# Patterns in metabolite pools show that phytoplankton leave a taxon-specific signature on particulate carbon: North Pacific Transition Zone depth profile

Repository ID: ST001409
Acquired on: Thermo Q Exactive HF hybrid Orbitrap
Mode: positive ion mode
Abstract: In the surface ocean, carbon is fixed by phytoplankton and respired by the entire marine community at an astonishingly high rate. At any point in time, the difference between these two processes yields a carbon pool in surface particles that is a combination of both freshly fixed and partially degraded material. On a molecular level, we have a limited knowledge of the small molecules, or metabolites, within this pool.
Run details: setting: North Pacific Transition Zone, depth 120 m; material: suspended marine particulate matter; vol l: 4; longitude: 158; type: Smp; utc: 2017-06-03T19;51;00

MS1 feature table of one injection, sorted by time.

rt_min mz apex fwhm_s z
7.60 147.977 5.3e4 50 -
7.60 202.108 5.1e4 12 -
7.60 170.100 4.2e4 79 -
7.60 396.037 4.0e4 10 -
7.60 411.989 3.5e4 6 -
7.61 227.525 4.4e4 7 -
7.63 64.065 3.9e4 22 -
7.64 94.546 1.6e5 9 -
7.64 152.057 1.5e5 16 -
7.64 117.102 3.7e4 36 -
7.64 189.002 3.4e4 7 -
7.64 135.102 3.1e4 6 -
7.67 110.080 3.9e4 12 -
7.67 97.065 3.6e4 11 -
7.67 141.032 3.3e4 18 -
7.67 92.071 3.1e4 4 -
7.69 268.104 5.9e4 16 -
7.69 177.077 3.3e4 8 -
7.70 439.211 3.1e4 11 -
7.72 176.092 1.1e5 19 -
7.72 147.113 7.5e4 191 -
7.72 162.103 6.2e4 43 -
7.72 252.123 5.7e4 23 -
7.72 339.920 5.7e4 53 -
7.72 144.077 4.9e4 27 -
7.72 102.075 4.9e4 22 -
7.72 428.275 4.8e4 52 -
7.72 96.081 4.7e4 126 -
7.72 126.041 4.0e4 17 -
7.72 107.049 3.5e4 19 -
7.72 109.040 3.4e4 7 -
7.72 394.189 3.3e4 7 -
7.72 240.171 3.0e4 16 -
7.73 313.143 4.7e4 46 -
7.73 329.622 4.2e4 14 -
7.73 211.108 4.0e4 19 -
7.73 155.118 3.6e4 8 -
7.73 122.097 3.1e4 9 -
7.75 193.020 1.7e5 15 -
7.75 143.067 1.1e5 106 -
7.75 467.134 4.5e4 27 -
7.75 197.129 3.4e4 8 -
7.76 217.108 5.4e4 134 -
7.76 238.914 5.3e4 58 -
7.76 137.130 5.0e4 14 -
7.78 288.290 4.5e4 88 -
7.78 232.138 3.1e4 8 -
7.80 211.144 4.1e4 10 -
7.80 158.118 4.0e4 21 -
7.80 340.165 3.8e4 10 -
7.81 146.081 4.6e4 25 -
7.83 94.546 1.9e5 14 -
7.83 190.107 1.7e5 105 -
7.83 93.138 1.5e5 15 -
7.83 156.102 5.0e4 34 -
7.83 92.131 4.4e4 5 -
7.83 317.135 3.9e4 14 -
7.83 208.108 3.0e4 9 -
7.84 184.133 4.8e4 31 -
7.84 179.118 3.9e4 15 -
7.84 156.991 3.5e4 5 -
7.84 112.059 3.4e4 10 -
7.86 439.211 4.5e4 13 -
7.86 230.150 3.1e4 5 -
7.87 138.136 1.5e5 16 -
7.87 152.071 1.5e5 16 -
7.87 205.097 1.1e5 20 -
7.87 191.089 7.6e4 14 -
7.87 194.129 5.2e4 64 -
7.87 163.075 5.1e4 25 -
7.87 82.066 4.2e4 19 -
7.87 64.065 4.1e4 41 -
7.87 122.060 3.5e4 20 -
7.87 124.112 3.2e4 6 -
7.89 188.071 1.1e5 15 -
7.89 166.083 9.0e4 103 -
7.89 578.274 6.5e4 75 -
7.89 136.022 5.0e4 20 -
7.89 140.146 4.5e4 10 -
7.89 190.050 3.9e4 17 -
7.89 199.181 3.8e4 21 -
7.89 92.071 3.5e4 16 -
7.89 183.113 3.1e4 10 -
7.90 485.132 5.5e4 35 -
7.90 326.925 3.6e4 9 -
7.90 169.133 3.2e4 7 -
7.90 161.100 3.0e4 5 -
7.92 63.058 5.4e4 163 -
7.92 411.989 3.9e4 23 -
7.92 202.108 3.8e4 16 -
7.92 251.985 3.6e4 20 -
7.92 138.088 3.3e4 13 -
7.92 269.035 3.0e4 10 -
7.93 165.062 1.8e5 108 -
7.93 208.116 1.1e5 15 -
7.93 135.067 6.2e4 119 -
7.93 137.107 5.3e4 66 -
7.93 243.149 5.2e4 54 -
7.93 155.118 3.6e4 6 -
7.93 219.124 3.4e4 54 -
7.93 283.165 3.1e4 11 -
7.95 172.097 4.2e4 57 -
7.95 201.039 3.2e4 5 -
7.96 269.088 9.9e4 21 -
7.96 98.060 5.6e4 118 -
7.96 165.077 4.4e4 24 -
7.96 136.062 3.6e4 18 -
7.98 145.076 5.3e4 76 -
7.98 294.097 5.0e4 45 -
7.98 169.127 4.8e4 16 -
7.98 108.081 4.7e4 96 -
7.98 109.101 4.6e4 103 -
7.98 332.185 3.8e4 24 -
7.98 405.200 3.2e4 9 -
7.99 127.050 1.0e5 126 -
7.99 105.074 8.8e4 63 -
7.99 136.076 6.3e4 25 -
7.99 126.091 4.4e4 93 -
7.99 133.076 4.3e4 15 -
7.99 128.107 4.1e4 43 -
7.99 211.107 3.4e4 23 -
7.99 173.092 3.1e4 5 -
8.01 208.100 4.5e4 14 -
8.01 245.150 4.2e4 12 -
8.01 373.962 3.9e4 23 -
8.01 396.169 3.4e4 28 -
8.02 211.300 6.5e4 77 -
8.02 212.895 5.7e4 43 -
8.02 176.082 4.8e4 97 -
8.02 154.086 4.3e4 29 -
8.02 131.162 4.1e4 50 -
8.02 187.999 3.4e4 22 -
8.04 195.088 6.9e4 140 -
8.04 140.059 6.2e4 14 -
8.04 115.059 5.1e4 31 -
8.04 179.118 4.2e4 7 -
8.04 216.124 3.9e4 50 -
8.04 168.088 3.4e4 21 -
8.04 85.051 3.0e4 17 -
8.05 170.048 5.9e4 23 -
8.05 176.111 4.9e4 13 -
8.05 222.149 4.5e4 122 -
8.05 313.044 4.4e4 39 -
8.05 122.097 4.1e4 25 -
8.05 171.084 3.9e4 13 -
8.05 243.134 3.0e4 23 -
8.07 118.123 2.0e5 193 -
8.07 274.057 1.3e5 104 -
8.07 188.038 8.4e4 12 -
8.07 256.166 5.0e4 51 -
8.07 95.086 4.8e4 108 -
8.07 279.159 4.8e4 128 -
8.07 194.092 4.0e4 23 -
8.07 108.056 4.0e4 24 -
8.07 311.020 3.4e4 8 -
8.08 138.091 4.8e4 18 -
8.08 297.160 4.5e4 35 -
8.08 143.154 4.2e4 10 -
8.08 126.055 3.8e4 29 -
8.08 102.075 3.8e4 6 -
8.08 241.004 3.5e4 11 -
8.08 97.065 2.9e4 13 -
8.10 173.128 4.5e4 7 -
8.11 333.081 7.9e4 41 -
8.11 201.039 4.7e4 25 -
8.11 105.045 4.2e4 12 -
8.11 189.087 4.0e4 6 -
8.13 186.113 6.0e4 21 -
8.13 200.103 3.8e4 28 -
8.13 336.326 3.5e4 17 -
8.14 176.128 2.1e5 17 -
8.14 445.151 1.1e5 95 -
8.14 243.593 6.5e4 33 -
8.14 239.021 5.7e4 33 -
8.14 299.160 4.9e4 125 -
8.14 124.037 3.7e4 35 -
8.14 221.129 3.1e4 13 -
8.14 245.150 3.1e4 5 -
8.16 439.211 4.0e4 4 -
8.16 314.998 3.9e4 18 -
8.16 115.095 3.5e4 5 -
8.16 192.138 3.2e4 13 -
8.16 186.160 3.1e4 6 -
8.17 183.028 1.2e5 43 -
8.17 347.145 1.2e5 15 -
8.17 122.006 1.2e5 64 -
8.17 421.061 6.1e4 26 -
8.17 124.112 5.0e4 17 -
8.17 178.108 4.6e4 10 -
8.17 177.077 4.5e4 24 -
8.17 163.075 3.7e4 8 -
8.17 161.096 3.6e4 17 -
8.19 244.093 1.4e5 14 -
8.19 197.008 6.8e4 36 -
8.19 334.172 6.6e4 9 -
8.19 339.608 6.4e4 13 -
8.19 90.055 4.4e4 103 -
8.19 455.181 4.1e4 9 -
8.19 149.060 3.6e4 8 -
8.19 198.149 3.2e4 7 -
